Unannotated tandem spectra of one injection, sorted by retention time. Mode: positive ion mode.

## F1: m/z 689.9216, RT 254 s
mz = 87.0448,89.0608,102.0718,110.0704,124.0811,129.1044,133.0882,134.0916,136.0771,144.0778,146.0943,155.1009,166.0910,175.1002,177.1146,178.1176,188.1078,199.1311,210.1200,221.1405,562.3002,683.3934,687.3922
Relative intensity = 17,56,5,5,5,4,100,5,6,35,4,7,21,4,53,4,15,8,10,14,8,5,8

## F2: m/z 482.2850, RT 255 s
mz = 73.0284,89.0602,133.0866,144.0783,166.0912,177.1149,188.1056,196.0894,221.1418,233.0727,247.0456,287.1526,304.1055,331.1718,359.1656,419.2300
Relative intensity = 8,58,100,37,19,57,19,9,15,10,11,10,12,12,32,9

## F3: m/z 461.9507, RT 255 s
mz = 73.0287,80.0562,86.0973,89.0603,102.0692,109.0456,110.0493,124.0822,125.0442,129.1052,133.0878,144.0793,177.1133,198.0409,236.0691,253.0945,278.0962,298.0969,361.1332,421.1690
Relative intensity = 16,6,6,42,9,100,9,7,4,5,37,8,14,5,13,11,5,4,6,10

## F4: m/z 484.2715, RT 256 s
mz = 84.0798,89.0612,102.0687,124.0833,133.0887,144.0789,147.1204,164.0750,166.0900,174.0727,177.1157,221.1390,233.0717,247.0487,262.1296,301.1566,304.1066,331.1710,359.1632,360.1709,419.2236,481.9360,482.2644,484.2707
Relative intensity = 9,58,19,13,70,31,14,10,26,12,37,18,10,13,9,11,19,31,63,9,10,23,27,100

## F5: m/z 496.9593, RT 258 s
mz = 87.0459,89.0606,102.0681,120.0826,129.1043,131.0714,133.0864,137.0647,144.0776,166.0912,177.1136,221.1368,277.0995,287.1523,375.1556,416.3596,481.2634
Relative intensity = 13,83,28,16,14,13,100,17,53,40,66,17,12,16,14,23,19

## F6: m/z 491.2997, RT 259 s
mz = 89.0595,95.0868,133.0873,159.1193,161.1322,177.1135,247.1682,355.2658,367.1279,471.2744,488.2790,489.2859,491.2949
Relative intensity = 8,4,17,6,6,5,5,17,12,6,5,100,9

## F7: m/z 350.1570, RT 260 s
mz = 126.0917,148.0759,152.0537,153.0579,166.0876,167.0906,180.0489,181.0525,198.0599
Relative intensity = 13,10,44,5,91,7,100,6,24

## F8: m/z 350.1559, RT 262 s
mz = 83.0855,106.0664,126.0920,148.0773,152.0541,166.0874,167.0918,180.0485,181.0538,198.0603,199.0613,257.1332
Relative intensity = 5,5,8,12,45,94,6,100,12,30,5,4

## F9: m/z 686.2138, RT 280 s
mz = 109.0440,121.0643,133.0856,165.0903,193.0762,236.0653,253.0932,338.0854,356.0726,357.0761,361.1305,362.1311,374.0814,381.1047,392.0949,410.1044,411.1063,422.1193,445.1630,446.1653,464.1365,465.1353,467.1476,483.1109,484.1219,501.1208,502.1253,565.1517
Relative intensity = 92,21,11,12,16,17,11,11,64,10,100,20,34,9,42,35,11,56,50,15,66,17,19,36,13,43,11,8

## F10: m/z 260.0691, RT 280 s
mz = 109.0447,110.0455,136.0053,188.9985,205.0281,223.0379,226.0171,230.0230,248.0334,249.0349
Relative intensity = 100,5,5,8,19,17,6,27,43,6

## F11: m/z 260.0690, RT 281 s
mz = 109.0444,110.0467,189.9910,205.0272,223.0387,230.0245,248.0340
Relative intensity = 100,8,4,9,10,13,28

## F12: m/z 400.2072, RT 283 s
mz = 93.0701,121.0660,177.1103,305.1572,400.2076
Relative intensity = 34,100,22,19,50

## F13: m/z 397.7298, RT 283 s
mz = 89.0597,95.0850,103.0558,105.0467,121.0640,133.0857,163.1191,177.1121,330.2424,396.2166
Relative intensity = 67,29,22,22,100,24,23,25,24,26

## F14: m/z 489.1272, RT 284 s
mz = 87.9785,135.0800,140.1083,143.0855,147.1157,172.0112,182.0804,187.1475,201.1659,215.0420,273.1223,287.1423,301.1516,322.0616,329.1477,340.1079,345.1447,346.1466,347.1540,361.1769,362.0884,362.1799,426.2401,427.2361,445.2250,463.2360,486.2564,487.2646
Relative intensity = 5,6,6,4,6,17,11,5,7,7,5,6,8,7,9,7,8,11,7,53,15,18,6,6,10,4,38,100

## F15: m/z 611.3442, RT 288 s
mz = 126.0935,142.9386,150.0906,166.0855,168.1011,169.1010,233.1633,275.1751,276.1673,293.1850,294.1939,301.1540,302.1552,303.1652,414.2992,594.3400
Relative intensity = 5,17,19,7,85,7,6,35,8,55,5,100,27,13,5,5

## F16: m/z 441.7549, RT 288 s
mz = 109.0442,140.0815,208.0722,236.0667,253.0931,361.1305,362.1314
Relative intensity = 100,5,7,11,8,28,5

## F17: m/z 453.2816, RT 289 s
mz = 121.0639,147.1178,160.1237,173.1295,196.1395,199.1483,213.1638,299.2351,325.2466,343.2610,351.2491,375.2488,393.2571,394.2651,453.2832
Relative intensity = 4,4,3,4,4,3,4,3,3,4,15,10,4,3,100

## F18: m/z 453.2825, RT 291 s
mz = 159.1164,175.1490,199.1465,239.1770,307.2489,325.2522,343.2677,351.2503,352.2514,375.2507,376.2568,393.2642,453.2830
Relative intensity = 7,5,7,8,5,19,6,18,6,6,6,13,100

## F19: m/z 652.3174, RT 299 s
mz = 342.1258,384.1424,402.1489,403.1489,404.1491,509.2248,524.1596,525.1524,527.2329,528.2372,529.2417,530.2231,601.3555
Relative intensity = 5,10,39,11,4,11,14,7,100,34,13,4,9

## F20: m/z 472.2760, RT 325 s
mz = 95.0850,109.1024,121.1036,138.1296,147.1178,152.1429,162.1364,164.1415,189.1647,232.1647,292.2641,293.2632,314.2540,316.2660,317.2666,334.2742,376.2310,376.2829,378.2982,394.2434,394.2970,395.3064,413.2684,429.2336,435.2486,436.2627,447.2451,465.2542
Relative intensity = 10,9,15,8,15,9,7,7,6,7,39,6,8,100,18,14,32,18,16,8,26,8,8,17,39,8,16,14

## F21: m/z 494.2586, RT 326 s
mz = 151.1127,390.1989,392.2246,416.2189,434.2355,434.2697,435.2493,436.2547,453.2642,492.2420,494.2558
Relative intensity = 6,5,22,7,10,6,77,23,4,8,100

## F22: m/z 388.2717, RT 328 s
mz = 105.0692,107.0863,119.0858,121.1021,131.0862,133.1017,135.1170,145.1017,147.1172,149.1322,159.1178,161.1329,173.1333,187.1492,199.1480,201.1650,213.1637,215.1795,227.1799,245.1550,259.1698,309.2592,319.2417,327.2709,337.2551,355.2640,356.2700,373.2738
Relative intensity = 24,36,28,25,20,33,28,47,68,26,38,53,30,19,40,50,40,71,20,22,20,74,22,76,58,100,19,29

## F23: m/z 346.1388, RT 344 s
mz = 136.9220,138.9182,154.9332,172.9440,243.1640,305.1087
Relative intensity = 100,5,28,16,4,7

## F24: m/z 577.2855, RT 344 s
mz = 142.9398,311.1284,312.1318
Relative intensity = 18,100,13

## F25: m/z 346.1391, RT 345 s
mz = 136.9223,138.9208,154.9338,172.9438,190.9554,225.1515,305.1100
Relative intensity = 100,5,35,13,4,5,5

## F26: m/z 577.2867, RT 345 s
mz = 142.9394,311.1285,312.1328,313.1266
Relative intensity = 23,100,16,6

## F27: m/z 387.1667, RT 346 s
mz = 136.9224,154.9335,172.9464,190.9559,305.1112,323.1235,341.1336
Relative intensity = 100,40,10,4,25,15,12

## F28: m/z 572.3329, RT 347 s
mz = 89.0605,120.9569,122.9521,133.0872,136.9235,142.9390,147.0819,148.0848,154.9315,177.1141,259.2086,260.2108,289.1466,290.1503,311.1288,349.1906,393.2130,481.2656,522.3064,525.2974,569.3264,570.3162
Relative intensity = 22,53,5,32,4,19,17,5,4,11,25,7,100,14,100,5,4,7,5,8,10,4

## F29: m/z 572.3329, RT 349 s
mz = 89.0610,120.9585,133.0866,142.9400,144.0800,147.0833,177.1168,259.2098,289.1469,290.1531,291.1469,311.1294,522.3157,522.8178
Relative intensity = 6,63,7,24,5,5,6,6,100,14,7,97,19,9

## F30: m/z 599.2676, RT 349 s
mz = 142.9400,311.1301,312.1336,313.1274,599.2684
Relative intensity = 21,100,16,14,6

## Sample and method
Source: Homo sapiens
MS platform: maXis
Preparation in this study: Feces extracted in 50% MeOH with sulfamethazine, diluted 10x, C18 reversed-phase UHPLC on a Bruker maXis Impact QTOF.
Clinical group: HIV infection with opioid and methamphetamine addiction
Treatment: with buffer
Material: feces
Method: C18 RP-UHPLC, Bruker maXis Impact
Extract: 50% methanol
Study: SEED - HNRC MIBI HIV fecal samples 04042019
